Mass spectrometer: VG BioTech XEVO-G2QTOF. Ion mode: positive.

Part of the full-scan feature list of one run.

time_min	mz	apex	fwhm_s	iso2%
0.84	499.800	4.3e2	1	-
0.84	702.624	3.1e2	1	-
0.84	267.920	3.0e2	1	-
0.84	954.503	2.8e2	1	-
0.84	296.810	4.1e2	1	-
0.84	616.662	3.8e2	1	-
0.84	198.852	3.6e2	1	-
0.84	380.771	5.3e2	0	-
0.84	642.794	5.0e2	1	-
0.84	415.836	3.9e2	1	-
0.84	591.746	3.7e2	1	-
0.84	339.858	3.5e2	1	-
0.84	618.663	3.3e2	1	-
0.85	249.928	4.6e2	1	-
0.85	321.873	4.6e2	1	-
0.85	284.811	3.7e2	1	-
0.85	339.852	3.4e2	1	-
0.85	524.682	3.1e2	1	-
0.85	251.031	5.3e2	1	-
0.85	167.964	3.9e2	1	-
0.85	526.664	3.5e2	0	-
0.85	210.969	2.9e2	1	-
0.85	270.789	4.2e2	1	-
0.85	365.984	3.5e2	1	-
0.85	374.910	3.2e2	1	-
0.85	286.786	4.2e2	1	-
0.85	249.911	4.0e2	1	-
0.85	380.066	3.2e2	1	-
0.85	213.075	3.0e2	1	-
0.85	175.143	5.9e2	1	-
0.85	263.928	4.9e2	1	-
0.85	296.066	4.6e2	1	-
0.85	243.181	2.8e2	1	-
0.85	288.781	2.7e2	1	-
0.86	399.143	6.3e2	2	-
0.86	380.056	4.7e2	1	-
0.86	262.757	3.4e2	0	-
0.86	221.022	3.4e2	1	-
0.86	362.712	2.8e2	1	-
0.86	74.024	4.3e2	1	-
